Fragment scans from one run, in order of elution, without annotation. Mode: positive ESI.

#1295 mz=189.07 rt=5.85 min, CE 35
+++, above 50% of base peak at m/z 146.96	188.93.
++, 15-50% at m/z 146.07.
+, below 15% at m/z 145.15.

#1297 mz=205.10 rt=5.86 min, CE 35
+++, above 50% of base peak at m/z 188.01.

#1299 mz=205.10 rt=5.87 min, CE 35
+++, above 50% of base peak at m/z 188.94.

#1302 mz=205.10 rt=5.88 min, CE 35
+++, above 50% of base peak at m/z 187.93.

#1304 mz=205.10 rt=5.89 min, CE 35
+++, above 50% of base peak at m/z 188.91.

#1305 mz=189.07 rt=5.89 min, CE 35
+++, above 50% of base peak at m/z 146.93	188.95.
++, 15-50% at m/z 145.99.
+, below 15% at m/z 145.19.

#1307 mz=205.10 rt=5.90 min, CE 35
+++, above 50% of base peak at m/z 187.97.

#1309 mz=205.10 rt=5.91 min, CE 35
+++, above 50% of base peak at m/z 188.93.
+, below 15% at m/z 188.29.

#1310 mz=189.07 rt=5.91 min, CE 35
+++, above 50% of base peak at m/z 146.97	188.91.
++, 15-50% at m/z 146.24.
+, below 15% at m/z 144.49	145.23	171.00.

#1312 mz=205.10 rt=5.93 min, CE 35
+++, above 50% of base peak at m/z 187.95.

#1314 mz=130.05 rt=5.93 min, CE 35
+++, above 50% of base peak at m/z 129.83.
++, 15-50% at m/z 83.81.

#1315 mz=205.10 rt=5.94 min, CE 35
+++, above 50% of base peak at m/z 188.97.
+, below 15% at m/z 188.30.

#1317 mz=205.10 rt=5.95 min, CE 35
+++, above 50% of base peak at m/z 187.95.

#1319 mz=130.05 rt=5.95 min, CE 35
+++, above 50% of base peak at m/z 129.83.
++, 15-50% at m/z 83.83.

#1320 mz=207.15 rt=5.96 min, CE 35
+++, above 50% of base peak at m/z 190.00.
+, below 15% at m/z 207.06.

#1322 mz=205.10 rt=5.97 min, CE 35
+++, above 50% of base peak at m/z 187.95.

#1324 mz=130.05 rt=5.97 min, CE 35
+++, above 50% of base peak at m/z 129.89.
++, 15-50% at m/z 83.83.

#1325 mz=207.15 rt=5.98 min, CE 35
+++, above 50% of base peak at m/z 190.00.
+, below 15% at m/z 207.03.

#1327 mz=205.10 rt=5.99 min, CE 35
+++, above 50% of base peak at m/z 187.97.

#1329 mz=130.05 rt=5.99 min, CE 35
+++, above 50% of base peak at m/z 129.85.
++, 15-50% at m/z 83.80.

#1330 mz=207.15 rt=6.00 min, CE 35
+++, above 50% of base peak at m/z 190.01.
+, below 15% at m/z 207.07.

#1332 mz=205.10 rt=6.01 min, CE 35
+++, above 50% of base peak at m/z 187.92.

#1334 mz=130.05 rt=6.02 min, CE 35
+++, above 50% of base peak at m/z 129.87.
++, 15-50% at m/z 83.82.

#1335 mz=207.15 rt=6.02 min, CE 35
+++, above 50% of base peak at m/z 190.01.
+, below 15% at m/z 207.11.

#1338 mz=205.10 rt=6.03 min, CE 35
+++, above 50% of base peak at m/z 187.94.

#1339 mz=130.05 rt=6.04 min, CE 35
+++, above 50% of base peak at m/z 129.86.
++, 15-50% at m/z 83.78.

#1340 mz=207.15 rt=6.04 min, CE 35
+++, above 50% of base peak at m/z 189.97.
+, below 15% at m/z 207.05.

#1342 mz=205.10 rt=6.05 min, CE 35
+++, above 50% of base peak at m/z 187.97.

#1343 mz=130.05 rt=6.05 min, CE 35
+++, above 50% of base peak at m/z 129.84.
++, 15-50% at m/z 83.76.

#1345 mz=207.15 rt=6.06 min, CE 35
+++, above 50% of base peak at m/z 189.99.
+, below 15% at m/z 207.01.

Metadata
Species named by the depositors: Solanum lycopersicum
Mass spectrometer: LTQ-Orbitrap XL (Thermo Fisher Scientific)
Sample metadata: tissue: fruit; isolate: KTP001; dev stage: stage 4 fruit; organism: Solanum lycopersicum
Data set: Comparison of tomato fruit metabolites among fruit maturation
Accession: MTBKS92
